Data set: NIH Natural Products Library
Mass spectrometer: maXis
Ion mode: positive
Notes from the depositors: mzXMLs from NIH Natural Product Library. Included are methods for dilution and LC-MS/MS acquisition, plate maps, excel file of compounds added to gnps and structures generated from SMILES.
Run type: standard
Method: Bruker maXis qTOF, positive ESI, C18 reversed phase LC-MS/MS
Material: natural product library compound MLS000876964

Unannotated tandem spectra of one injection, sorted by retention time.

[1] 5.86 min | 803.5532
236.864 Th / 116
306.304 Th / 130
312.923 Th / 120
329.028 Th / 120
413.941 Th / 120
424.840 Th / 123
467.838 Th / 164
522.818 Th / 158
531.267 Th / 127
537.396 Th / 1000
538.406 Th / 394
539.392 Th / 137
569.317 Th / 147
689.097 Th / 120

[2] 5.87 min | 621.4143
174.939 Th / 288
188.969 Th / 397
279.844 Th / 294
279.867 Th / 260
283.073 Th / 343
296.060 Th / 294
389.091 Th / 343
408.002 Th / 233
411.130 Th / 226
446.890 Th / 247
537.395 Th / 315
573.136 Th / 562
585.240 Th / 240
621.423 Th / 1000

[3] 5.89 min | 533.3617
174.134 Th / 183
199.993 Th / 212
210.967 Th / 188
220.080 Th / 154
226.947 Th / 240
267.062 Th / 202
314.852 Th / 197
337.000 Th / 163
343.823 Th / 226
370.138 Th / 154
375.178 Th / 226
418.184 Th / 212
434.863 Th / 212
533.365 Th / 1000

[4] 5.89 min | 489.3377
135.114 Th / 613
151.975 Th / 661
159.888 Th / 629
201.151 Th / 645
218.038 Th / 1000
226.899 Th / 661
265.211 Th / 871
362.080 Th / 661
365.154 Th / 597
373.188 Th / 645
383.146 Th / 693
383.153 Th / 661
437.203 Th / 661
477.853 Th / 629

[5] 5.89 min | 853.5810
107.971 Th / 714
158.963 Th / 714
162.978 Th / 1000
167.844 Th / 857
172.003 Th / 775
258.186 Th / 918
269.968 Th / 816
357.128 Th / 796
537.392 Th / 775
538.395 Th / 735
539.417 Th / 918
793.372 Th / 755
809.000 Th / 816
851.537 Th / 796

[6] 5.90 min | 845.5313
198.961 Th / 925
243.949 Th / 831
270.907 Th / 944
365.131 Th / 849
400.886 Th / 963
415.871 Th / 793
423.930 Th / 981
424.135 Th / 736
433.880 Th / 717
485.931 Th / 793
537.407 Th / 1000
538.359 Th / 793
565.088 Th / 717
764.330 Th / 793

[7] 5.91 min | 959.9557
135.008 Th / 386
147.048 Th / 386
158.981 Th / 328
410.870 Th / 395
448.207 Th / 840
450.862 Th / 353
537.399 Th / 1000
539.380 Th / 395
569.316 Th / 336
645.196 Th / 361
716.388 Th / 462
761.263 Th / 412
797.015 Th / 395
832.054 Th / 344

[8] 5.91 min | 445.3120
118.123 Th / 174
203.952 Th / 138
240.983 Th / 133
255.064 Th / 220
270.249 Th / 231
277.104 Th / 210
298.146 Th / 144
329.115 Th / 164
373.096 Th / 231
380.707 Th / 236
400.141 Th / 185
403.248 Th / 246
435.207 Th / 190
445.311 Th / 1000

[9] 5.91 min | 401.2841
110.975 Th / 315
133.024 Th / 370
185.153 Th / 281
191.148 Th / 274
199.157 Th / 322
229.046 Th / 555
230.952 Th / 294
234.194 Th / 240
283.264 Th / 658
284.265 Th / 267
321.848 Th / 288
323.145 Th / 294
342.886 Th / 308
401.289 Th / 1000

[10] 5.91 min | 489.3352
107.962 Th / 725
207.134 Th / 784
243.036 Th / 784
251.018 Th / 863
259.104 Th / 647
262.853 Th / 647
266.169 Th / 961
302.021 Th / 1000
332.823 Th / 667
351.113 Th / 765
375.317 Th / 921
426.692 Th / 667
437.203 Th / 667
485.133 Th / 725

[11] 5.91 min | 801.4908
122.065 Th / 204
191.032 Th / 204
232.064 Th / 253
273.057 Th / 301
329.256 Th / 215
332.903 Th / 220
436.849 Th / 215
523.182 Th / 199
537.390 Th / 441
538.415 Th / 242
548.049 Th / 231
626.099 Th / 247
634.934 Th / 242
801.483 Th / 1000

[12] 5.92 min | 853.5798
107.966 Th / 179
134.999 Th / 197
201.123 Th / 175
274.938 Th / 171
308.971 Th / 175
313.018 Th / 158
362.932 Th / 197
391.178 Th / 192
394.828 Th / 218
403.060 Th / 214
537.389 Th / 167
539.436 Th / 184
747.123 Th / 179
853.582 Th / 1000

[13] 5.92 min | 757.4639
129.984 Th / 172
315.177 Th / 284
317.010 Th / 195
332.950 Th / 181
347.164 Th / 223
359.098 Th / 265
407.200 Th / 186
507.272 Th / 163
526.849 Th / 186
552.372 Th / 163
565.145 Th / 186
597.480 Th / 251
672.774 Th / 172
757.474 Th / 1000

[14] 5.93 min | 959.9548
107.964 Th / 229
189.777 Th / 282
236.866 Th / 271
315.240 Th / 241
385.862 Th / 312
407.226 Th / 359
434.070 Th / 300
448.224 Th / 335
537.392 Th / 1000
537.767 Th / 276
538.403 Th / 441
539.392 Th / 312
774.841 Th / 288
910.306 Th / 247

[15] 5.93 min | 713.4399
171.056 Th / 66
199.095 Th / 68
216.103 Th / 78
262.127 Th / 92
269.202 Th / 71
287.142 Th / 69
347.164 Th / 100
387.114 Th / 66
464.252 Th / 73
561.818 Th / 82
602.329 Th / 66
655.524 Th / 69
691.365 Th / 99
713.440 Th / 1000

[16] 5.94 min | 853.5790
157.968 Th / 249
220.942 Th / 254
240.075 Th / 225
337.109 Th / 284
339.137 Th / 272
356.962 Th / 302
409.108 Th / 260
456.320 Th / 266
537.398 Th / 485
539.426 Th / 278
541.461 Th / 225
552.025 Th / 249
808.000 Th / 231
853.586 Th / 1000

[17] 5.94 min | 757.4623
107.966 Th / 291
282.962 Th / 239
301.212 Th / 291
366.169 Th / 276
371.152 Th / 284
371.198 Th / 343
373.360 Th / 410
378.148 Th / 306
390.426 Th / 284
407.166 Th / 328
408.118 Th / 313
537.435 Th / 239
575.023 Th / 261
757.470 Th / 1000

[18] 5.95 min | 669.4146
155.058 Th / 88
188.073 Th / 86
200.108 Th / 150
231.124 Th / 82
273.106 Th / 93
288.151 Th / 99
301.177 Th / 97
387.059 Th / 93
391.193 Th / 82
407.190 Th / 84
431.217 Th / 95
492.025 Th / 82
651.692 Th / 82
669.418 Th / 1000

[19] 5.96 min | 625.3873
127.036 Th / 53
140.955 Th / 58
155.062 Th / 55
169.083 Th / 56
171.059 Th / 52
185.093 Th / 58
199.089 Th / 104
213.123 Th / 52
228.145 Th / 62
347.167 Th / 76
529.075 Th / 54
537.435 Th / 53
611.409 Th / 53
625.391 Th / 1000

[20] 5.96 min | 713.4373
149.999 Th / 567
289.162 Th / 1000
290.870 Th / 776
334.021 Th / 597
343.856 Th / 567
371.137 Th / 657
375.301 Th / 553
467.157 Th / 523
480.147 Th / 746
521.762 Th / 582
538.386 Th / 627
589.015 Th / 582
596.690 Th / 538
710.147 Th / 553

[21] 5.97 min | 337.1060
106.068 Th / 960
118.041 Th / 765
126.959 Th / 843
197.059 Th / 882
208.089 Th / 706
216.993 Th / 784
276.137 Th / 902
281.077 Th / 667
281.120 Th / 667
295.057 Th / 1000
308.139 Th / 804
321.073 Th / 784
322.086 Th / 784
334.334 Th / 882

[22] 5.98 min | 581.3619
127.038 Th / 190
171.073 Th / 113
194.117 Th / 60
199.099 Th / 93
200.103 Th / 70
215.092 Th / 60
262.113 Th / 59
271.146 Th / 82
302.083 Th / 61
303.141 Th / 68
347.160 Th / 82
509.274 Th / 128
551.325 Th / 56
581.366 Th / 1000

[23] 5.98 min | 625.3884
133.102 Th / 79
144.077 Th / 95
156.950 Th / 77
171.064 Th / 88
177.987 Th / 77
226.950 Th / 90
256.226 Th / 75
288.168 Th / 95
370.118 Th / 97
419.225 Th / 86
420.225 Th / 84
622.429 Th / 93
623.721 Th / 88
625.394 Th / 1000

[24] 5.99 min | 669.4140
142.061 Th / 251
156.952 Th / 237
197.062 Th / 242
271.150 Th / 223
287.075 Th / 191
391.202 Th / 237
403.164 Th / 186
450.215 Th / 195
488.945 Th / 219
538.401 Th / 223
540.407 Th / 177
559.769 Th / 284
563.457 Th / 181
669.416 Th / 1000

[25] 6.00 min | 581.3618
145.099 Th / 110
154.051 Th / 114
158.961 Th / 97
170.087 Th / 225
199.098 Th / 127
200.094 Th / 214
220.053 Th / 119
240.961 Th / 114
242.950 Th / 110
305.146 Th / 97
347.160 Th / 114
497.139 Th / 95
543.154 Th / 110
581.370 Th / 1000

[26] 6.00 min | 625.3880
120.000 Th / 369
189.101 Th / 336
201.857 Th / 336
255.195 Th / 353
263.205 Th / 336
313.187 Th / 369
327.154 Th / 426
385.163 Th / 344
388.126 Th / 336
418.839 Th / 320
496.819 Th / 369
622.002 Th / 344
623.408 Th / 295
625.391 Th / 1000

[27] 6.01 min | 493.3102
119.014 Th / 103
172.072 Th / 97
174.095 Th / 101
218.122 Th / 337
252.108 Th / 112
259.000 Th / 122
287.142 Th / 118
288.912 Th / 99
289.725 Th / 107
292.030 Th / 105
324.129 Th / 154
394.907 Th / 101
421.217 Th / 107
493.314 Th / 1000

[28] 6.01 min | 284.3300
100.082 Th / 349
196.063 Th / 248
198.246 Th / 239
201.013 Th / 449
203.185 Th / 312
245.010 Th / 495
257.831 Th / 46
270.121 Th / 211
272.998 Th / 248
284.334 Th / 1000

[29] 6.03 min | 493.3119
154.098 Th / 96
187.111 Th / 102
218.119 Th / 323
280.077 Th / 90
286.064 Th / 104
287.142 Th / 98
305.160 Th / 96
317.046 Th / 92
331.869 Th / 112
357.155 Th / 102
360.151 Th / 98
365.139 Th / 100
420.173 Th / 131
493.317 Th / 1000

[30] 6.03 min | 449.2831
143.061 Th / 134
156.078 Th / 131
188.067 Th / 131
236.992 Th / 126
240.995 Th / 201
275.192 Th / 134
276.859 Th / 179
303.025 Th / 162
305.160 Th / 142
337.161 Th / 134
366.064 Th / 126
389.138 Th / 151
391.111 Th / 134
449.289 Th / 1000

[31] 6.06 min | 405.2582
101.952 Th / 455
187.040 Th / 545
189.009 Th / 500
203.087 Th / 393
212.241 Th / 295
231.068 Th / 1000
253.015 Th / 447
262.163 Th / 286
288.128 Th / 312
295.075 Th / 330
333.168 Th / 304
351.117 Th / 357
352.128 Th / 366
391.675 Th / 357

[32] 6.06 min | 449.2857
130.994 Th / 777
166.152 Th / 777
181.059 Th / 698
208.043 Th / 825
222.983 Th / 746
273.014 Th / 619
323.188 Th / 666
351.131 Th / 619
371.161 Th / 1000
383.146 Th / 841
401.157 Th / 793
403.656 Th / 968
419.178 Th / 666
438.186 Th / 635

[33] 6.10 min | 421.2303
120.080 Th / 258
120.968 Th / 307
135.043 Th / 251
141.089 Th / 264
146.981 Th / 742
159.028 Th / 301
203.040 Th / 258
221.061 Th / 1000
223.890 Th / 282
245.044 Th / 288
299.058 Th / 325
311.048 Th / 313
311.068 Th / 337
312.082 Th / 294

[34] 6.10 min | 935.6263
146.982 Th / 187
221.055 Th / 229
221.819 Th / 119
321.144 Th / 370
321.180 Th / 138
345.101 Th / 122
419.187 Th / 229
421.234 Th / 1000
422.239 Th / 403
423.237 Th / 117
439.156 Th / 105
537.391 Th / 145
718.397 Th / 108
739.277 Th / 124

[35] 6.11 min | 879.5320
200.054 Th / 101
226.954 Th / 103
361.216 Th / 112
364.272 Th / 126
365.136 Th / 1000
366.139 Th / 426
367.139 Th / 138
371.171 Th / 96
385.186 Th / 150
395.880 Th / 103
404.236 Th / 117
537.397 Th / 464
538.400 Th / 227
623.114 Th / 101

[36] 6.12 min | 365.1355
121.031 Th / 262
141.938 Th / 274
153.030 Th / 214
159.006 Th / 262
189.018 Th / 1000
190.021 Th / 339
202.050 Th / 214
207.028 Th / 315
208.029 Th / 256
212.905 Th / 232
217.974 Th / 303
240.115 Th / 244
269.990 Th / 214
365.131 Th / 322

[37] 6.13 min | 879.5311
149.958 Th / 178
199.183 Th / 155
227.826 Th / 186
333.706 Th / 159
362.205 Th / 178
365.137 Th / 1000
365.188 Th / 171
366.139 Th / 190
393.133 Th / 182
447.193 Th / 167
537.393 Th / 632
538.383 Th / 221
542.417 Th / 159
576.973 Th / 182

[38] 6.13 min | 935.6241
221.060 Th / 220
241.923 Th / 192
293.746 Th / 184
304.958 Th / 196
370.908 Th / 196
417.142 Th / 168
419.184 Th / 1000
420.189 Th / 820
421.224 Th / 200
422.250 Th / 200
573.050 Th / 216
669.036 Th / 172
681.022 Th / 176
800.502 Th / 184

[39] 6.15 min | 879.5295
192.915 Th / 122
243.107 Th / 134
249.944 Th / 119
310.677 Th / 142
365.136 Th / 1000
366.139 Th / 142
367.140 Th / 172
371.160 Th / 192
385.163 Th / 122
484.751 Th / 131
535.058 Th / 128
537.402 Th / 233
538.389 Th / 372
674.090 Th / 128

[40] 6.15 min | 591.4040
139.076 Th / 177
175.155 Th / 113
250.083 Th / 130
255.984 Th / 137
270.952 Th / 147
332.198 Th / 143
334.812 Th / 127
365.131 Th / 110
373.157 Th / 133
467.124 Th / 120
501.051 Th / 120
537.404 Th / 113
581.831 Th / 120
591.409 Th / 1000

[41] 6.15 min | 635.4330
147.995 Th / 243
202.013 Th / 197
237.078 Th / 249
284.890 Th / 231
288.696 Th / 197
301.133 Th / 312
335.868 Th / 243
356.793 Th / 254
365.131 Th / 208
372.162 Th / 220
405.145 Th / 283
629.325 Th / 202
633.405 Th / 220
635.428 Th / 1000

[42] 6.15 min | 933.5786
129.991 Th / 179
134.999 Th / 162
171.799 Th / 231
221.061 Th / 197
268.968 Th / 192
357.142 Th / 183
394.341 Th / 162
397.279 Th / 205
419.185 Th / 1000
420.182 Th / 336
421.224 Th / 192
422.220 Th / 192
557.807 Th / 188
659.372 Th / 188

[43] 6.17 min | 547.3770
95.125 Th / 188
107.964 Th / 132
124.000 Th / 165
163.976 Th / 158
356.387 Th / 129
371.170 Th / 213
388.074 Th / 151
390.332 Th / 132
407.282 Th / 129
467.971 Th / 147
509.358 Th / 162
527.132 Th / 173
540.619 Th / 169
547.383 Th / 1000

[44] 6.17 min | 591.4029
115.018 Th / 787
156.947 Th / 894
193.109 Th / 766
204.994 Th / 894
220.082 Th / 1000
317.208 Th / 872
338.870 Th / 702
365.153 Th / 617
366.147 Th / 659
372.172 Th / 766
403.176 Th / 872
437.939 Th / 723
449.236 Th / 894
527.090 Th / 617

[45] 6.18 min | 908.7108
146.912 Th / 153
183.151 Th / 207
310.849 Th / 184
341.222 Th / 188
372.189 Th / 199
382.169 Th / 165
386.190 Th / 149
392.316 Th / 176
394.327 Th / 1000
395.332 Th / 786
537.394 Th / 287
565.154 Th / 149
569.396 Th / 176
738.270 Th / 169

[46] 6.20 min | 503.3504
111.879 Th / 197
135.080 Th / 142
156.995 Th / 125
234.989 Th / 139
257.119 Th / 139
288.926 Th / 142
299.019 Th / 166
307.043 Th / 169
308.961 Th / 153
336.767 Th / 153
436.188 Th / 149
442.144 Th / 136
449.249 Th / 153
503.355 Th / 1000

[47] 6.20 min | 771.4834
109.105 Th / 198
158.971 Th / 227
216.094 Th / 177
240.921 Th / 219
255.115 Th / 177
271.077 Th / 177
282.126 Th / 202
353.085 Th / 181
365.138 Th / 177
398.014 Th / 177
453.168 Th / 185
474.933 Th / 189
685.408 Th / 273
771.487 Th / 1000

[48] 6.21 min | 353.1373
99.013 Th / 45
105.031 Th / 38
109.029 Th / 223
121.064 Th / 37
146.101 Th / 38
149.027 Th / 32
174.862 Th / 31
175.040 Th / 47
176.012 Th / 31
177.019 Th / 1000
178.022 Th / 128
195.029 Th / 234
233.081 Th / 66
351.296 Th / 31

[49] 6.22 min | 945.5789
369.214 Th / 62
388.129 Th / 43
389.181 Th / 36
425.435 Th / 40
437.215 Th / 49
453.164 Th / 59
535.993 Th / 43
537.394 Th / 1000
537.500 Th / 52
538.400 Th / 467
538.457 Th / 46
538.959 Th / 40
539.396 Th / 258
560.183 Th / 39

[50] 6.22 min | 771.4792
158.956 Th / 140
184.109 Th / 135
246.086 Th / 155
287.151 Th / 126
316.054 Th / 152
365.134 Th / 123
375.178 Th / 132
412.113 Th / 129
460.292 Th / 120
463.247 Th / 114
515.223 Th / 146
537.397 Th / 135
716.201 Th / 152
771.485 Th / 1000

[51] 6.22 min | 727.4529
156.078 Th / 62
170.087 Th / 81
174.129 Th / 68
199.090 Th / 77
203.032 Th / 70
208.054 Th / 77
216.088 Th / 72
227.133 Th / 80
275.152 Th / 82
317.215 Th / 104
359.045 Th / 62
601.341 Th / 74
641.341 Th / 67
727.461 Th / 1000

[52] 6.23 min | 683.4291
177.051 Th / 169
200.105 Th / 162
246.114 Th / 182
297.067 Th / 279
341.653 Th / 149
389.141 Th / 198
426.227 Th / 153
453.748 Th / 153
597.319 Th / 253
609.330 Th / 172
680.435 Th / 162
680.470 Th / 198
681.476 Th / 247
683.432 Th / 1000

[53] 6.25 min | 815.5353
255.277 Th / 19
369.206 Th / 38
407.094 Th / 19
414.229 Th / 20
426.889 Th / 19
447.908 Th / 20
506.936 Th / 23
530.973 Th / 23
537.397 Th / 1000
538.399 Th / 492
539.398 Th / 150
539.595 Th / 21
540.400 Th / 43
661.214 Th / 21

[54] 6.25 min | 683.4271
184.103 Th / 50
230.121 Th / 49
259.018 Th / 46
279.225 Th / 53
294.743 Th / 47
348.180 Th / 47
383.158 Th / 47
401.141 Th / 46
405.173 Th / 46
549.191 Th / 51
557.299 Th / 47
597.323 Th / 71
680.461 Th / 87
683.437 Th / 1000

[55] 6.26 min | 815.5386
227.106 Th / 14
301.139 Th / 72
341.969 Th / 15
368.447 Th / 14
369.214 Th / 19
395.267 Th / 14
403.152 Th / 14
488.180 Th / 15
536.376 Th / 14
537.397 Th / 1000
538.400 Th / 303
539.400 Th / 106
539.553 Th / 15
540.396 Th / 36

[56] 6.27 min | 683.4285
155.006 Th / 64
183.098 Th / 78
199.093 Th / 60
232.091 Th / 58
257.128 Th / 61
331.191 Th / 61
337.183 Th / 62
419.173 Th / 102
443.073 Th / 58
597.323 Th / 68
597.371 Th / 112
598.319 Th / 89
627.195 Th / 58
683.436 Th / 1000

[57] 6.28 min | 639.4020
111.041 Th / 72
184.109 Th / 44
227.128 Th / 44
237.179 Th / 48
271.146 Th / 55
287.148 Th / 64
328.253 Th / 45
358.694 Th / 48
361.205 Th / 48
370.046 Th / 43
375.213 Th / 44
387.060 Th / 51
391.195 Th / 50
639.408 Th / 1000

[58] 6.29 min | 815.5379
301.144 Th / 60
351.102 Th / 23
351.367 Th / 31
369.211 Th / 29
371.158 Th / 27
414.435 Th / 24
535.307 Th / 23
536.859 Th / 23
537.396 Th / 1000
538.398 Th / 281
539.348 Th / 21
539.393 Th / 106
540.393 Th / 38
541.402 Th / 22

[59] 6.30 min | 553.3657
139.071 Th / 90
155.078 Th / 105
156.083 Th / 133
180.944 Th / 88
208.264 Th / 90
225.110 Th / 105
238.899 Th / 92
243.116 Th / 86
259.146 Th / 107
271.149 Th / 92
313.177 Th / 116
551.354 Th / 1000
551.484 Th / 92
553.361 Th / 178

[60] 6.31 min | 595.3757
139.076 Th / 65
144.967 Th / 56
155.067 Th / 71
156.077 Th / 76
171.063 Th / 62
184.105 Th / 59
185.082 Th / 69
186.093 Th / 51
243.115 Th / 69
331.179 Th / 68
469.233 Th / 60
509.273 Th / 104
509.718 Th / 51
595.385 Th / 1000

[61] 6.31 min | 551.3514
199.098 Th / 171
202.078 Th / 80
214.124 Th / 66
258.877 Th / 86
271.151 Th / 67
287.159 Th / 89
289.149 Th / 70
318.166 Th / 75
334.302 Th / 64
369.082 Th / 64
374.939 Th / 73
425.208 Th / 92
465.249 Th / 107
551.356 Th / 1000

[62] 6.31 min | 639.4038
121.018 Th / 125
126.070 Th / 145
215.095 Th / 115
235.002 Th / 125
240.964 Th / 150
268.840 Th / 122
278.188 Th / 127
285.021 Th / 125
288.145 Th / 120
349.199 Th / 117
371.153 Th / 239
537.408 Th / 130
595.137 Th / 137
639.410 Th / 1000

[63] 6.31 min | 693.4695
140.129 Th / 109
196.041 Th / 101
198.981 Th / 107
226.938 Th / 96
281.037 Th / 101
355.227 Th / 101
404.868 Th / 109
411.871 Th / 118
508.568 Th / 96
591.259 Th / 86
603.298 Th / 83
642.056 Th / 99
652.410 Th / 105
693.477 Th / 1000

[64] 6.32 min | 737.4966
220.940 Th / 740
244.923 Th / 574
283.260 Th / 796
288.919 Th / 722
315.216 Th / 1000
404.184 Th / 814
431.115 Th / 703
432.393 Th / 740
518.781 Th / 592
538.378 Th / 592
569.312 Th / 814
569.863 Th / 666
571.550 Th / 1000
650.048 Th / 592

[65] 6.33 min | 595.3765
112.058 Th / 139
180.987 Th / 110
214.119 Th / 119
221.144 Th / 167
234.996 Th / 119
252.041 Th / 122
259.120 Th / 113
288.145 Th / 125
305.159 Th / 116
347.149 Th / 130
348.165 Th / 122
421.209 Th / 110
509.268 Th / 195
595.385 Th / 1000

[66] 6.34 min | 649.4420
155.063 Th / 73
160.044 Th / 91
200.962 Th / 74
281.140 Th / 87
371.167 Th / 120
421.095 Th / 84
436.495 Th / 51
448.996 Th / 49
461.044 Th / 79
534.078 Th / 91
589.315 Th / 61
619.453 Th / 66
647.450 Th / 56
649.449 Th / 1000

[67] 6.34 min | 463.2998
127.042 Th / 168
133.116 Th / 153
235.051 Th / 172
262.147 Th / 198
305.048 Th / 252
365.131 Th / 168
366.158 Th / 195
377.203 Th / 172
401.165 Th / 183
417.248 Th / 168
419.179 Th / 344
426.408 Th / 156
438.902 Th / 164
463.304 Th / 1000

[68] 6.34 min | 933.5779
158.968 Th / 112
252.961 Th / 109
320.980 Th / 126
345.064 Th / 109
371.164 Th / 117
372.173 Th / 131
419.187 Th / 221
419.438 Th / 137
422.231 Th / 115
423.196 Th / 109
537.396 Th / 1000
538.386 Th / 210
540.407 Th / 117
575.110 Th / 109

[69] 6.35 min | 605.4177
131.879 Th / 49
169.076 Th / 40
242.028 Th / 34
254.826 Th / 44
334.997 Th / 40
344.802 Th / 37
362.269 Th / 39
387.404 Th / 38
405.185 Th / 64
437.221 Th / 75
537.399 Th / 58
538.395 Th / 37
587.341 Th / 37
605.423 Th / 1000

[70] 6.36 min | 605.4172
230.989 Th / 49
238.877 Th / 42
261.024 Th / 45
282.688 Th / 52
423.991 Th / 52
488.206 Th / 62
521.258 Th / 48
527.740 Th / 55
538.390 Th / 63
545.359 Th / 44
551.970 Th / 54
577.762 Th / 44
586.343 Th / 42
605.423 Th / 1000

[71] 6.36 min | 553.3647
111.041 Th / 212
118.960 Th / 207
121.125 Th / 185
127.031 Th / 225
137.097 Th / 221
156.079 Th / 180
171.064 Th / 423
184.985 Th / 198
201.094 Th / 180
217.081 Th / 216
371.249 Th / 189
459.298 Th / 221
551.357 Th / 1000
553.361 Th / 288

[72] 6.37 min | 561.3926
151.147 Th / 48
235.805 Th / 38
239.259 Th / 39
255.064 Th / 40
271.146 Th / 40
297.085 Th / 49
351.837 Th / 40
371.170 Th / 53
445.263 Th / 40
499.315 Th / 39
548.221 Th / 41
558.192 Th / 39
559.384 Th / 39
561.397 Th / 1000

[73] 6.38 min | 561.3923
129.991 Th / 80
284.249 Th / 61
289.938 Th / 66
316.726 Th / 60
345.793 Th / 85
347.189 Th / 56
371.160 Th / 102
393.206 Th / 61
485.330 Th / 55
487.806 Th / 72
548.258 Th / 69
555.965 Th / 58
557.990 Th / 74
561.394 Th / 1000

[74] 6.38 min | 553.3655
111.047 Th / 186
133.086 Th / 176
133.104 Th / 248
194.186 Th / 271
198.975 Th / 281
199.104 Th / 229
243.132 Th / 200
279.122 Th / 195
323.041 Th / 200
401.160 Th / 205
419.234 Th / 176
438.431 Th / 229
510.185 Th / 195
551.354 Th / 1000

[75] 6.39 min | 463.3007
111.040 Th / 144
123.116 Th / 141
127.037 Th / 144
156.076 Th / 158
168.978 Th / 148
169.149 Th / 148
203.010 Th / 155
238.871 Th / 189
321.858 Th / 151
387.181 Th / 161
393.227 Th / 196
420.171 Th / 151
435.145 Th / 144
463.300 Th / 1000

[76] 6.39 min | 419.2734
171.064 Th / 157
182.982 Th / 148
231.049 Th / 148
236.181 Th / 153
247.981 Th / 225
293.137 Th / 157
297.078 Th / 182
324.054 Th / 119
348.919 Th / 136
376.277 Th / 110
383.161 Th / 140
401.152 Th / 208
417.240 Th / 131
419.276 Th / 1000

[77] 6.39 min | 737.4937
142.158 Th / 1000
184.106 Th / 803
223.146 Th / 803
234.986 Th / 875
259.133 Th / 839
277.926 Th / 679
372.184 Th / 965
387.146 Th / 803
535.084 Th / 750
537.400 Th / 750
638.092 Th / 875
643.387 Th / 768
673.326 Th / 714
679.262 Th / 732

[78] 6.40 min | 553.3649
133.088 Th / 217
156.071 Th / 203
156.947 Th / 133
238.149 Th / 226
331.183 Th / 173
339.068 Th / 234
425.225 Th / 164
447.247 Th / 177
469.260 Th / 195
473.278 Th / 137
473.369 Th / 199
491.029 Th / 181
551.356 Th / 1000
553.362 Th / 217

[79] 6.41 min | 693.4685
117.055 Th / 79
158.967 Th / 109
189.103 Th / 81
292.870 Th / 79
292.908 Th / 77
293.010 Th / 84
342.157 Th / 86
351.090 Th / 113
367.912 Th / 88
372.158 Th / 81
415.189 Th / 84
537.353 Th / 88
537.394 Th / 88
693.478 Th / 1000

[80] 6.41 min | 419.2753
143.085 Th / 379
149.019 Th / 534
167.002 Th / 879
196.194 Th / 86
197.227 Th / 431
235.066 Th / 586
243.949 Th / 707
279.957 Th / 931
281.938 Th / 534
393.188 Th / 310
402.182 Th / 1000
417.079 Th / 86
419.280 Th / 603

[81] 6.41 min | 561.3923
201.174 Th / 206
228.900 Th / 241
284.276 Th / 141
334.127 Th / 153
365.127 Th / 194
365.899 Th / 241
371.164 Th / 153
390.202 Th / 294
395.128 Th / 171
495.117 Th / 323
527.557 Th / 194
559.274 Th / 159
559.420 Th / 229
561.399 Th / 1000

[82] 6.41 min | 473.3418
107.966 Th / 84
158.101 Th / 86
175.131 Th / 72
216.126 Th / 88
248.157 Th / 72
249.120 Th / 82
250.070 Th / 80
371.164 Th / 62
387.330 Th / 72
413.354 Th / 60
445.338 Th / 74
454.024 Th / 116
468.436 Th / 78
473.349 Th / 1000

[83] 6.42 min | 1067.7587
132.985 Th / 302
275.909 Th / 294
344.111 Th / 309
354.736 Th / 316
373.169 Th / 287
444.880 Th / 316
492.344 Th / 382
544.890 Th / 294
553.385 Th / 1000
554.370 Th / 684
576.313 Th / 338
728.649 Th / 346
908.065 Th / 331
938.391 Th / 287

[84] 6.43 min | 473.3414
128.945 Th / 137
192.982 Th / 122
222.006 Th / 56
242.155 Th / 93
249.036 Th / 105
258.077 Th / 76
301.886 Th / 56
305.167 Th / 117
337.117 Th / 78
351.139 Th / 110
360.211 Th / 76
403.416 Th / 59
471.315 Th / 61
473.346 Th / 1000

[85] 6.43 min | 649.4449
107.967 Th / 73
226.944 Th / 71
358.431 Th / 65
369.166 Th / 67
373.227 Th / 92
433.142 Th / 71
534.018 Th / 75
539.690 Th / 69
553.210 Th / 71
563.268 Th / 106
577.083 Th / 71
588.215 Th / 67
600.154 Th / 71
649.449 Th / 1000

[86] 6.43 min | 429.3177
122.955 Th / 76
187.915 Th / 78
235.161 Th / 98
244.092 Th / 66
261.133 Th / 62
311.294 Th / 277
312.304 Th / 70
329.382 Th / 86
333.771 Th / 80
342.964 Th / 62
365.877 Th / 62
380.133 Th / 54
383.197 Th / 84
429.321 Th / 1000

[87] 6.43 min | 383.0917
96.941 Th / 276
105.040 Th / 262
141.187 Th / 219
149.133 Th / 181
151.003 Th / 171
178.998 Th / 510
191.049 Th / 200
213.051 Th / 190
230.759 Th / 214
262.038 Th / 171
270.167 Th / 238
281.046 Th / 1000
324.330 Th / 238
355.098 Th / 252

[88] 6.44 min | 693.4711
182.089 Th / 306
184.961 Th / 380
200.951 Th / 306
201.052 Th / 444
220.934 Th / 389
248.920 Th / 398
281.197 Th / 324
285.247 Th / 343
420.217 Th / 398
467.214 Th / 315
509.121 Th / 361
575.268 Th / 407
651.927 Th / 481
693.469 Th / 1000

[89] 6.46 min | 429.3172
109.099 Th / 467
176.062 Th / 441
178.934 Th / 467
185.879 Th / 597
300.974 Th / 454
311.298 Th / 1000
312.300 Th / 597
312.328 Th / 558
317.286 Th / 467
323.234 Th / 441
350.189 Th / 675
371.176 Th / 623
384.046 Th / 610
409.728 Th / 506

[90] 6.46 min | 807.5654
133.082 Th / 119
142.940 Th / 116
226.962 Th / 100
270.848 Th / 116
293.161 Th / 108
341.152 Th / 98
393.006 Th / 103
537.395 Th / 1000
538.396 Th / 528
539.406 Th / 198
541.416 Th / 119
542.560 Th / 116
637.218 Th / 121
688.370 Th / 103

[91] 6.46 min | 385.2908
107.851 Th / 196
156.900 Th / 196
169.851 Th / 124
181.099 Th / 156
190.903 Th / 136
221.058 Th / 156
225.044 Th / 132
238.093 Th / 136
281.042 Th / 628
282.044 Th / 180
310.263 Th / 148
323.206 Th / 152
383.094 Th / 152
385.292 Th / 1000
